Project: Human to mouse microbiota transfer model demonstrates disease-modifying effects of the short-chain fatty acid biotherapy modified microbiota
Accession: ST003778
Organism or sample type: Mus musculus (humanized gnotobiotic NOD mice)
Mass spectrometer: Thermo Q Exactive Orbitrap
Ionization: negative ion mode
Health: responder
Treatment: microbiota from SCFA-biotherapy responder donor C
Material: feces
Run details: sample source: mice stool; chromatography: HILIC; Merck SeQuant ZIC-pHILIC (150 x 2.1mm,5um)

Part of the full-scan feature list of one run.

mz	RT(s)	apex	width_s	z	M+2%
294.0084	818	4.7e5	22	-	-
264.1087	818	3.0e5	21	-	-
266.0684	818	2.6e5	28	-	-
251.0768	819	1.9e6	42	-	-
250.0449	819	8.0e5	19	-	-
363.1663	819	6.8e5	17	-	-
189.0474	819	6.2e5	18	-	-
245.0929	819	3.8e5	15	-	-
212.0667	819	2.7e5	37	-	-
228.0365	820	1.7e6	21	-	-
313.0983	820	1.3e6	51	-	-
219.0872	820	4.3e5	50	-	-
167.0587	820	2.7e5	20	-	-
662.1010	821	1.4e6	17	1	-
102.0559	821	1.2e6	17	-	-
139.0228	821	1.0e6	35	-	-
358.0551	821	6.3e5	23	-	-
107.0487	821	4.6e5	18	-	-
294.0705	821	2.8e5	26	-	-
377.0945	821	2.7e5	15	-	-
368.0375	822	9.4e5	16	-	-
238.0831	822	6.7e5	32	-	-
154.0182	822	6.2e5	20	-	-
174.0406	822	5.8e5	18	-	-
456.1731	822	5.2e5	23	-	-
540.0522	822	2.7e5	20	-	-
205.0351	823	2.4e6	27	1	-
94.9804	823	2.0e6	9	-	-
272.0889	823	2.0e6	30	-	-
333.1309	823	6.4e5	12	-	-
160.0614	823	5.7e5	40	-	-
209.0453	823	5.5e5	32	-	-
322.1146	823	4.8e5	43	-	-
225.0599	823	3.7e5	48	-	-
317.0994	823	2.9e5	11	-	-
318.0645	823	2.6e5	18	-	-
409.1350	823	5.2e5	24	-	-
222.0194	823	4.4e5	19	-	-
292.1045	823	3.6e5	28	-	-
148.0614	823	3.4e5	17	-	-
123.0692	823	3.3e5	18	-	-
355.1133	824	1.0e6	13	-	-
267.0507	824	3.3e5	32	-	-
299.0405	824	2.7e5	21	-	-
327.1315	824	2.7e5	16	-	-
163.0399	825	6.3e5	19	-	-
273.0932	825	2.6e5	26	-	-
327.0871	826	2.8e6	21	1	-
227.0560	826	5.2e5	36	-	-
271.0818	826	4.2e5	61	-	-
285.0600	826	4.1e5	19	-	-
303.0542	826	3.1e5	16	-	-
122.0815	826	2.7e5	10	-	-
197.0124	827	3.9e5	19	-	-
211.0011	827	3.7e5	18	-	-
239.1147	828	1.6e6	16	-	-
286.1051	828	9.1e5	23	-	-
343.0607	828	4.4e5	22	-	-
516.1003	830	3.4e5	15	-	-
459.1718	830	2.5e5	26	-	-
94.9804	831	2.0e6	7	-	-
296.0765	831	9.9e5	24	-	-
203.1035	831	7.1e5	18	-	-
110.9756	831	3.2e5	13	-	-
360.1226	831	3.2e5	16	-	-
312.1218	831	2.7e5	28	-	-
250.0824	831	2.7e5	24	-	-
182.0570	832	6.0e5	27	-	-
152.0352	832	4.2e5	22	-	-
274.0814	832	3.5e5	16	-	-
264.0540	832	3.2e5	54	-	-
275.0888	833	6.4e5	48	-	-
230.0126	833	5.4e5	21	-	-
297.0827	833	3.5e5	28	-	-
335.0939	834	3.3e5	30	-	-
343.7318	834	2.7e5	19	-	-
196.0615	834	6.7e5	31	-	-
415.1811	834	6.6e5	24	-	-
270.1094	835	1.8e6	16	1	-
255.0703	835	1.6e6	27	-	-
371.1578	836	4.5e5	32	-	-
126.5297	837	2.9e5	29	-	-
242.1144	838	7.8e5	17	-	-
181.0716	839	1.2e6	27	-	-
310.0785	840	2.5e5	21	-	-
224.0675	841	9.7e5	18	-	-
210.0772	841	3.4e5	31	-	-
285.0283	841	2.6e5	18	-	-
222.0981	843	6.4e5	25	-	-
269.1261	844	2.9e5	16	-	-
414.1977	844	2.6e5	13	-	-
318.0958	844	2.4e6	13	1	-
171.0062	844	9.2e5	12	-	-
223.0249	844	3.3e5	20	-	-
250.0933	845	7.2e5	41	-	-
391.1356	845	4.0e5	20	-	-
185.0566	845	3.1e5	21	-	-
176.0563	846	8.9e5	41	-	-
262.0389	846	2.6e5	38	-	-
388.1830	846	2.5e5	17	-	-
